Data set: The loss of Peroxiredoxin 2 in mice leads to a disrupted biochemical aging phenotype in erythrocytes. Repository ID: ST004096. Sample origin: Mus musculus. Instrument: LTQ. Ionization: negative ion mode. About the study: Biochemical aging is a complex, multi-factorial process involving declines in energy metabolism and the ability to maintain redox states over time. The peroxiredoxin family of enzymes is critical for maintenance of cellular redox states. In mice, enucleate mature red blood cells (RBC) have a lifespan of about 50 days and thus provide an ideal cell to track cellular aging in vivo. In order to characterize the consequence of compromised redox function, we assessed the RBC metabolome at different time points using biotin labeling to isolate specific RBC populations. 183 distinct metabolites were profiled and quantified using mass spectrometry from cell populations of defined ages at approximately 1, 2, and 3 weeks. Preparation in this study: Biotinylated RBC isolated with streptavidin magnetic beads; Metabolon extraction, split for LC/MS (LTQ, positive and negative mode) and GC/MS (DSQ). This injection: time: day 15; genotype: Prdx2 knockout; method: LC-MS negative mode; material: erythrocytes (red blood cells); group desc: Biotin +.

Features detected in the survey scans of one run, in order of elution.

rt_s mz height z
309 374.9 3.3e3 -
309 412.4 3.2e3 -
309 712.2 3.0e3 -
309 501.2 2.6e3 -
309 336.3 2.6e3 -
309 502.3 1.9e3 -
309 793.3 1.7e3 -
309 748.2 1.7e3 -
309 783.6 1.3e3 -
309 791.2 1.3e3 -
309 746.3 1.2e3 -
309 540.0 1.2e3 -
309 676.5 1.2e3 -
309 595.2 1.0e3 -
309 286.3 3.5e3 -
309 302.2 3.0e3 -
309 422.2 2.5e3 -
309 375.9 2.3e3 -
309 420.6 2.3e3 -
309 486.9 2.1e3 -
309 479.1 2.0e3 -
309 438.2 2.0e3 -
309 537.3 1.4e3 -
309 901.9 1.4e3 -
309 553.4 1.3e3 -
309 931.6 1.0e3 -
309 828.3 9.2e2 -
310 379.1 7.3e3 -
310 378.1 7.0e3 -
310 659.3 2.0e3 -
310 481.3 1.4e3 -
310 470.3 1.2e3 -
310 523.0 1.2e3 -
310 291.2 1.1e4 -
310 265.4 7.5e3 -
310 644.2 3.7e3 -
310 656.2 2.6e3 1
310 442.8 2.2e3 -
310 471.4 1.9e3 -
310 762.6 1.6e3 -
310 484.0 1.5e3 -
310 580.1 1.4e3 -
310 846.2 1.3e3 -
310 532.4 1.3e3 -
310 513.3 1.3e3 -
310 492.2 1.2e3 -
310 521.1 1.0e3 -
311 726.2 1.1e4 1
311 153.1 4.3e3 -
311 392.4 3.4e3 -
311 240.1 2.6e3 -
311 408.5 2.1e3 -
311 714.3 1.7e3 -
311 505.2 1.2e3 -
311 105.9 9.9e3 -
311 134.3 6.6e3 -
311 380.2 6.1e3 -
311 288.1 4.2e3 -
311 847.8 3.9e3 -
311 354.4 3.6e3 -
311 756.2 3.0e3 1
311 486.5 2.6e3 -
311 491.7 2.1e3 -
311 487.4 1.8e3 -
311 490.4 1.8e3 -
311 234.2 1.6e3 -
311 849.2 1.3e3 -
311 715.4 1.3e3 -
312 312.4 4.4e3 -
312 462.4 3.7e3 -
312 457.3 3.3e3 -
312 244.2 2.8e3 -
312 224.2 2.2e3 -
312 522.3 1.3e3 -
312 713.4 9.5e2 -
312 662.2 9.0e2 -
312 100.2 3.0e3 -
312 140.5 2.5e3 -
312 497.5 2.1e3 -
312 758.2 1.6e3 -
313 221.4 1.1e4 -
313 223.3 7.5e3 -
313 819.6 3.7e3 -
313 469.4 3.1e3 -
313 394.3 3.0e3 -
313 156.2 1.9e3 -
313 455.2 1.5e3 -
313 482.4 1.4e3 -
313 767.6 1.2e3 -
313 608.3 1.2e3 -
313 385.1 8.7e3 -
313 424.4 6.9e3 -
313 146.1 5.6e3 -
313 220.4 5.2e3 -
313 413.3 4.7e3 -
313 303.3 4.6e3 -
313 154.3 4.4e3 -
313 807.8 2.8e3 -
313 821.4 1.9e3 -
313 805.5 1.9e3 -
